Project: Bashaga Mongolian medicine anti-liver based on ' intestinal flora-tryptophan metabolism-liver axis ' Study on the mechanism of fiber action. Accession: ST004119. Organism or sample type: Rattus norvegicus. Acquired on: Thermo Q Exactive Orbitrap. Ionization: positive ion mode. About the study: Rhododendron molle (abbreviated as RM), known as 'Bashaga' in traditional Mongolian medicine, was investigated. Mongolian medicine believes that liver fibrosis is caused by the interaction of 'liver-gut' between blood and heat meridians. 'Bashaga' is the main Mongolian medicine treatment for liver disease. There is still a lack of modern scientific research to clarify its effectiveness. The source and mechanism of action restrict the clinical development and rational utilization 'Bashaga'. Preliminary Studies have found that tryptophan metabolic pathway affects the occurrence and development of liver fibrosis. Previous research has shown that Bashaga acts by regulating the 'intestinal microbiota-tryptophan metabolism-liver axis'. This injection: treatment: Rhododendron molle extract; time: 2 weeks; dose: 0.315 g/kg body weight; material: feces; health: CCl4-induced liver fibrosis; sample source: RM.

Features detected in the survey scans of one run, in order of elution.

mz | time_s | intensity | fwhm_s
215.1430 | 337 | 7.7e5 | 15
273.1845 | 337 | 7.3e5 | 10
529.3132 | 337 | 7.2e5 | 17
227.1790 | 337 | 7.1e5 | 6
199.1479 | 337 | 6.8e5 | 10
492.2417 | 337 | 6.4e5 | 8
219.1378 | 337 | 4.2e5 | 13
447.3460 | 337 | 4.0e5 | 26
515.3701 | 337 | 3.8e5 | 15
430.3037 | 337 | 2.8e5 | 21
191.1793 | 337 | 2.2e5 | 23
107.0859 | 339 | 2.5e6 | 8
437.3371 | 339 | 2.4e6 | 8
145.1012 | 339 | 2.2e6 | 13
297.2572 | 339 | 2.2e6 | 8
229.1585 | 339 | 2.1e6 | 10
169.1223 | 339 | 2.0e6 | 8
193.1223 | 339 | 2.0e6 | 10
487.3039 | 339 | 1.9e6 | 23
263.2368 | 339 | 1.8e6 | 8
211.1479 | 339 | 1.8e6 | 8
173.1324 | 339 | 1.8e6 | 13
189.1273 | 339 | 1.6e6 | 10
445.3306 | 339 | 1.6e6 | 17
497.3233 | 339 | 1.5e6 | 10
620.3176 | 339 | 1.5e6 | 15
398.3052 | 339 | 1.4e6 | 8
163.1117 | 339 | 1.4e6 | 8
812.0477 | 339 | 1.4e6 | 8
411.3250 | 339 | 1.4e6 | 17
496.3627 | 339 | 1.4e6 | 6
177.1273 | 339 | 1.3e6 | 8
315.2321 | 339 | 1.3e6 | 10
109.1015 | 339 | 1.3e6 | 10
241.1945 | 339 | 1.3e6 | 8
273.2209 | 339 | 1.2e6 | 8
513.3550 | 339 | 1.1e6 | 17
403.2468 | 339 | 1.0e6 | 15
287.2002 | 339 | 1.0e6 | 10
153.0909 | 339 | 9.6e5 | 8
615.3142 | 339 | 9.4e5 | 13
257.1898 | 339 | 9.4e5 | 8
120.0890 | 339 | 9.3e5 | 10
517.3502 | 339 | 9.3e5 | 15
464.3569 | 339 | 9.0e5 | 10
143.0855 | 339 | 9.0e5 | 10
415.2824 | 339 | 8.6e5 | 10
443.2769 | 339 | 8.6e5 | 10
165.0909 | 339 | 8.6e5 | 8
263.2003 | 339 | 8.1e5 | 32
530.3525 | 339 | 7.9e5 | 13
155.1065 | 339 | 7.9e5 | 6
223.1691 | 339 | 7.7e5 | 15
171.1166 | 339 | 7.3e5 | 8
123.1170 | 339 | 7.3e5 | 12
481.2922 | 339 | 7.2e5 | 8
527.2971 | 339 | 7.1e5 | 10
421.2571 | 339 | 6.9e5 | 17
467.2766 | 339 | 6.9e5 | 10
528.3653 | 339 | 5.2e5 | 17
259.2053 | 339 | 4.3e5 | 17
543.3287 | 339 | 4.1e5 | 23
481.2761 | 339 | 3.9e5 | 25
679.4377 | 339 | 3.7e5 | 23
115.0545 | 339 | 3.5e5 | 10
179.1065 | 339 | 3.2e5 | 21
681.4537 | 339 | 3.1e5 | 17
129.0700 | 339 | 2.9e5 | 10
457.2952 | 341 | 1.2e6 | 25
515.2973 | 341 | 1.2e6 | 6
495.3083 | 341 | 1.1e6 | 10
299.2575 | 341 | 9.6e5 | 8
167.0128 | 341 | 9.3e5 | 79
513.3184 | 341 | 9.0e5 | 21
357.4601 | 341 | 7.8e5 | 10
535.3242 | 341 | 7.5e5 | 15
255.2105 | 341 | 6.3e5 | 10
117.0701 | 341 | 5.8e5 | 10
316.2850 | 341 | 2.0e5 | 13
158.1539 | 343 | 2.1e6 | 6
381.3154 | 343 | 8.3e5 | 30
533.3808 | 343 | 2.6e5 | 32
439.3564 | 345 | 2.4e6 | 11
317.2473 | 345 | 1.3e6 | 6
177.1637 | 345 | 1.0e6 | 15
457.3667 | 345 | 8.0e5 | 28
162.0549 | 345 | 5.8e5 | 13
393.3146 | 345 | 5.0e5 | 52
110.5220 | 345 | 4.8e5 | 21
208.0604 | 345 | 3.6e5 | 11
315.1676 | 348 | 1.7e6 | 8
432.3097 | 348 | 1.6e6 | 8
330.2999 | 348 | 1.6e6 | 11
318.1589 | 348 | 1.4e6 | 9
293.1856 | 348 | 1.2e6 | 11
120.0810 | 348 | 7.4e5 | 11
149.3389 | 348 | 6.3e5 | 6
463.3050 | 348 | 6.1e5 | 11
109.0227 | 348 | 3.5e5 | 32
446.3346 | 348 | 3.1e5 | 11
470.3625 | 350 | 2.1e6 | 9
225.1484 | 350 | 1.6e6 | 9
506.3836 | 350 | 1.3e6 | 9
655.2787 | 350 | 5.4e5 | 11
347.6593 | 350 | 3.5e5 | 9
405.2631 | 350 | 3.5e5 | 26
434.3346 | 350 | 2.4e5 | 21
388.2925 | 350 | 2.2e5 | 13
658.3267 | 350 | 2.2e5 | 9
522.3575 | 352 | 1.5e6 | 17
540.3682 | 352 | 1.0e6 | 6
504.3475 | 352 | 1.0e6 | 6
287.2771 | 352 | 7.3e5 | 15
401.3376 | 352 | 6.4e5 | 11
407.2940 | 352 | 4.2e5 | 11
258.2790 | 352 | 4.1e5 | 11
442.3026 | 352 | 4.0e5 | 37
427.1728 | 352 | 4.0e5 | 9
438.3083 | 352 | 3.7e5 | 11
245.1535 | 352 | 2.9e5 | 13
193.0858 | 352 | 2.8e5 | 15
309.2573 | 352 | 2.2e5 | 17
124.0394 | 352 | 2.0e5 | 27
558.3846 | 354 | 2.4e6 | 13
483.3101 | 354 | 1.3e6 | 13
327.2680 | 354 | 1.2e6 | 11
395.3307 | 354 | 1.1e6 | 11
167.0703 | 354 | 8.5e5 | 9
139.0179 | 354 | 4.3e5 | 84
432.3829 | 354 | 4.3e5 | 15
563.3378 | 354 | 4.0e5 | 13
460.3134 | 354 | 3.2e5 | 24
746.4157 | 354 | 2.9e5 | 13
541.3566 | 354 | 2.8e5 | 11
111.9847 | 354 | 2.3e5 | 82
281.2111 | 354 | 2.2e5 | 9
155.9936 | 354 | 2.2e5 | 19
289.1795 | 354 | 1.8e5 | 17
412.2919 | 354 | 1.8e5 | 11
443.3517 | 356 | 2.0e6 | 19
413.2661 | 356 | 1.1e6 | 8
423.2892 | 356 | 6.8e5 | 17
345.2786 | 356 | 6.2e5 | 8
470.2751 | 356 | 6.1e5 | 24
299.2368 | 356 | 3.3e5 | 19
367.2473 | 356 | 3.1e5 | 13
452.3228 | 356 | 2.1e5 | 19
396.3104 | 358 | 1.9e6 | 9
284.3309 | 358 | 1.7e6 | 15
469.3309 | 358 | 1.6e6 | 26
256.1456 | 358 | 1.5e6 | 9
356.2945 | 358 | 1.4e6 | 9
414.2976 | 358 | 1.2e6 | 13
277.1796 | 358 | 1.2e6 | 11
405.3121 | 358 | 8.8e5 | 11
316.3208 | 358 | 4.5e5 | 13
244.6376 | 358 | 4.4e5 | 9
264.1319 | 358 | 4.3e5 | 9
343.2626 | 358 | 4.3e5 | 13
315.2318 | 358 | 4.2e5 | 26
349.2372 | 358 | 3.6e5 | 11
557.3402 | 358 | 3.0e5 | 8
470.2581 | 358 | 2.2e5 | 9
385.3440 | 358 | 1.9e5 | 13
556.3631 | 360 | 1.5e6 | 9
369.3473 | 360 | 9.8e5 | 6
156.1203 | 360 | 9.8e5 | 64
107.0859 | 360 | 8.7e5 | 17
399.2124 | 360 | 6.7e5 | 13
411.2503 | 360 | 6.7e5 | 9
388.3054 | 360 | 6.2e5 | 22
332.3154 | 360 | 5.8e5 | 11
421.3452 | 360 | 5.4e5 | 19
319.2266 | 360 | 4.7e5 | 17
537.3399 | 360 | 4.6e5 | 24
132.0808 | 360 | 4.1e5 | 19
447.3095 | 360 | 3.8e5 | 52
205.0860 | 360 | 3.5e5 | 86
401.2681 | 360 | 3.2e5 | 41
200.2274 | 360 | 3.0e5 | 30
475.2510 | 360 | 3.0e5 | 9
454.2622 | 360 | 2.9e5 | 9
412.3289 | 360 | 2.8e5 | 24
263.1640 | 360 | 2.6e5 | 24
333.2052 | 360 | 2.4e5 | 26
539.3570 | 360 | 2.4e5 | 11
337.2522 | 363 | 2.2e6 | 11
266.2840 | 363 | 8.4e5 | 11
451.3199 | 363 | 6.2e5 | 22
432.3197 | 363 | 4.2e5 | 11
240.2683 | 363 | 4.1e5 | 11
369.2783 | 363 | 4.0e5 | 17
415.2114 | 363 | 4.0e5 | 11
403.2835 | 363 | 2.3e5 | 13
333.2419 | 363 | 2.3e5 | 11
569.3406 | 363 | 2.2e5 | 9
507.3305 | 363 | 2.0e5 | 24
111.0395 | 365 | 2.0e6 | 92
272.2945 | 365 | 2.0e6 | 15
315.2527 | 365 | 1.7e6 | 9
582.3420 | 365 | 1.6e6 | 9
337.2349 | 365 | 1.4e6 | 13
302.3233 | 365 | 1.3e6 | 11
302.2908 | 365 | 1.1e6 | 9
722.6030 | 365 | 8.7e5 | 9
470.3336 | 365 | 8.0e5 | 24
254.2841 | 365 | 7.1e5 | 11
750.4020 | 365 | 7.0e5 | 9
261.2211 | 365 | 4.6e5 | 20
102.5360 | 365 | 4.6e5 | 84
604.3240 | 365 | 4.1e5 | 28
172.1695 | 365 | 3.9e5 | 9
123.0406 | 365 | 3.5e5 | 86
137.0597 | 365 | 3.4e5 | 13
184.0030 | 365 | 2.6e5 | 26
410.3130 | 365 | 1.8e5 | 17
406.3425 | 367 | 1.8e6 | 9
299.2579 | 367 | 1.5e6 | 17
572.3635 | 367 | 1.5e6 | 13
487.3410 | 367 | 1.3e6 | 26
263.2369 | 367 | 9.5e5 | 17
281.2473 | 367 | 6.4e5 | 17
503.3360 | 367 | 5.7e5 | 15
385.2376 | 367 | 4.6e5 | 15
329.2472 | 367 | 4.3e5 | 17
467.3148 | 367 | 4.1e5 | 20
554.4310 | 367 | 4.0e5 | 15
372.2613 | 367 | 3.3e5 | 19
518.3837 | 367 | 3.3e5 | 13
456.3547 | 367 | 3.2e5 | 28
245.2262 | 367 | 3.1e5 | 17
199.9878 | 367 | 2.8e5 | 82
138.9953 | 367 | 1.9e5 | 13
179.1430 | 367 | 1.8e5 | 48
243.2106 | 369 | 2.3e6 | 13
485.3253 | 369 | 1.5e6 | 13
471.3102 | 369 | 1.5e6 | 20
229.1950 | 369 | 1.1e6 | 15
195.1380 | 369 | 9.3e5 | 17
415.2830 | 369 | 8.8e5 | 13
263.2004 | 369 | 6.5e5 | 15
181.1223 | 369 | 5.6e5 | 17
330.2637 | 369 | 5.5e5 | 17
781.4544 | 369 | 4.8e5 | 9
492.3530 | 369 | 4.5e5 | 9
577.3180 | 369 | 4.3e5 | 13
110.5220 | 369 | 4.1e5 | 26
528.2637 | 369 | 3.8e5 | 13
321.2426 | 369 | 3.0e5 | 49
464.3365 | 369 | 2.3e5 | 9
237.1484 | 369 | 1.9e5 | 86
169.1223 | 369 | 1.8e5 | 15
407.3306 | 371 | 1.7e6 | 13
399.3259 | 371 | 1.2e6 | 58
367.2993 | 371 | 1.2e6 | 9
529.3501 | 371 | 1.0e6 | 22
201.1637 | 371 | 9.6e5 | 17
566.3511 | 371 | 9.0e5 | 7
484.2751 | 371 | 9.0e5 | 9
248.1483 | 371 | 8.8e5 | 15
203.1795 | 371 | 8.6e5 | 17
426.4050 | 371 | 7.8e5 | 9
531.3656 | 371 | 6.9e5 | 32
382.2434 | 371 | 6.5e5 | 15
304.2996 | 371 | 6.2e5 | 13
513.3186 | 371 | 6.0e5 | 13
531.3296 | 371 | 5.8e5 | 22
460.3504 | 371 | 5.6e5 | 11
642.3688 | 371 | 4.4e5 | 22
277.1432 | 371 | 3.5e5 | 11
398.3138 | 371 | 3.2e5 | 26
527.3341 | 371 | 3.1e5 | 67
196.0168 | 371 | 3.1e5 | 86
241.1948 | 371 | 2.5e5 | 11
491.2989 | 371 | 2.4e5 | 17
513.2996 | 371 | 2.3e5 | 11
379.2990 | 371 | 2.0e5 | 56
150.0267 | 371 | 2.0e5 | 86
317.2105 | 371 | 1.9e5 | 24
441.3724 | 373 | 1.9e6 | 11
321.2574 | 373 | 1.9e6 | 17
189.1637 | 373 | 1.9e6 | 13
333.1669 | 373 | 1.4e6 | 9
261.1848 | 373 | 1.3e6 | 17
423.3615 | 373 | 1.2e6 | 13
531.2729 | 373 | 1.2e6 | 15
237.1120 | 373 | 1.1e6 | 9
255.1226 | 373 | 1.1e6 | 9
239.1429 | 373 | 1.0e6 | 17
256.2996 | 373 | 9.8e5 | 13
317.2473 | 373 | 8.6e5 | 9
339.2509 | 373 | 8.2e5 | 15
249.1848 | 373 | 7.5e5 | 15
219.1742 | 373 | 7.0e5 | 17
515.3353 | 373 | 6.7e5 | 17
369.2612 | 373 | 6.0e5 | 15
466.3523 | 373 | 5.8e5 | 11
519.3663 | 373 | 5.6e5 | 32
529.2717 | 373 | 5.6e5 | 15
490.2459 | 373 | 5.5e5 | 15
357.2485 | 373 | 5.3e5 | 13
533.3449 | 373 | 5.0e5 | 30
193.1587 | 373 | 4.1e5 | 20
217.1950 | 373 | 3.7e5 | 13
231.1743 | 373 | 3.7e5 | 15
245.1535 | 373 | 3.6e5 | 19
461.2720 | 373 | 3.6e5 | 9
397.3456 | 373 | 3.5e5 | 13
716.3695 | 373 | 3.4e5 | 11
446.3349 | 373 | 3.2e5 | 24
430.3397 | 373 | 3.0e5 | 28
165.1274 | 373 | 2.9e5 | 19
498.3059 | 373 | 2.9e5 | 9
516.3727 | 373 | 2.8e5 | 22
535.3239 | 373 | 2.7e5 | 15
493.3140 | 373 | 2.7e5 | 11
511.3033 | 373 | 2.7e5 | 17
293.2473 | 373 | 2.5e5 | 15
529.3146 | 373 | 2.3e5 | 63
265.1797 | 373 | 2.3e5 | 26
561.3399 | 373 | 2.2e5 | 43
554.2804 | 373 | 2.2e5 | 13
579.3501 | 373 | 1.8e5 | 30
495.3293 | 373 | 1.8e5 | 13
479.3363 | 373 | 1.7e5 | 73
647.5084 | 376 | 2.1e6 | 24
215.1794 | 376 | 1.6e6 | 17
135.1169 | 376 | 1.5e6 | 13
161.1325 | 376 | 1.3e6 | 15
247.1692 | 376 | 1.1e6 | 13
147.1168 | 376 | 1.1e6 | 17
488.2456 | 376 | 7.7e5 | 15
839.5096 | 376 | 7.4e5 | 13
497.3236 | 376 | 7.3e5 | 24
209.1171 | 376 | 6.8e5 | 9
121.1014 | 376 | 6.4e5 | 17
823.5384 | 376 | 6.4e5 | 11
237.1848 | 376 | 4.4e5 | 13
410.2172 | 376 | 4.0e5 | 9
243.1742 | 376 | 3.9e5 | 11
530.4312 | 376 | 3.5e5 | 15
229.1586 | 376 | 2.9e5 | 15
222.1568 | 376 | 2.9e5 | 13
447.2722 | 376 | 2.7e5 | 30
239.1640 | 376 | 1.8e5 | 24
679.4376 | 376 | 1.8e5 | 11
418.3308 | 378 | 2.5e6 | 9
550.4098 | 378 | 1.6e6 | 6
532.3679 | 378 | 8.3e5 | 11
207.1379 | 378 | 7.6e5 | 13
441.2243 | 378 | 5.4e5 | 9
441.2610 | 378 | 4.7e5 | 9
111.5219 | 378 | 4.3e5 | 43
518.2788 | 378 | 3.5e5 | 13
296.2946 | 378 | 3.2e5 | 15
172.9564 | 378 | 2.9e5 | 69
521.3466 | 378 | 2.6e5 | 32
540.3652 | 378 | 2.2e5 | 13
453.3359 | 380 | 1.9e6 | 13
328.3208 | 380 | 1.7e6 | 17
399.2892 | 380 | 1.4e6 | 9
335.2579 | 380 | 1.3e6 | 9
435.3220 | 380 | 9.9e5 | 9
381.2786 | 380 | 8.9e5 | 9
401.2319 | 380 | 7.6e5 | 13
417.2994 | 380 | 4.0e5 | 11
344.3158 | 380 | 3.5e5 | 26
307.2267 | 380 | 3.0e5 | 11
270.2790 | 380 | 2.9e5 | 13
519.3112 | 380 | 2.7e5 | 15
253.1949 | 380 | 2.1e5 | 15
343.2630 | 382 | 1.6e6 | 15
427.3539 | 382 | 1.3e6 | 19
598.3368 | 382 | 1.1e6 | 13
449.3358 | 382 | 9.7e5 | 11
387.1927 | 382 | 7.5e5 | 9
337.2523 | 384 | 2.3e6 | 11
691.5720 | 384 | 2.2e6 | 6
498.2434 | 384 | 1.7e6 | 6
427.3205 | 384 | 1.4e6 | 32
454.2921 | 384 | 1.1e6 | 9
429.2402 | 384 | 5.9e5 | 9
542.3239 | 384 | 4.7e5 | 6
256.1456 | 384 | 3.7e5 | 9
112.5198 | 384 | 2.0e5 | 11
573.3170 | 384 | 1.8e5 | 9
155.9935 | 384 | 1.8e5 | 32
421.3182 | 386 | 2.4e6 | 9
346.3314 | 386 | 1.8e6 | 9
582.3422 | 386 | 1.7e6 | 9
575.4888 | 386 | 1.1e6 | 9
616.4258 | 386 | 9.9e5 | 11
150.0550 | 386 | 7.9e5 | 9
146.0600 | 386 | 7.6e5 | 11
527.3845 | 386 | 7.5e5 | 6
353.2472 | 386 | 7.2e5 | 9
327.2681 | 386 | 6.8e5 | 15
611.3794 | 386 | 6.7e5 | 11
289.1797 | 386 | 5.3e5 | 11
486.2301 | 386 | 5.3e5 | 9
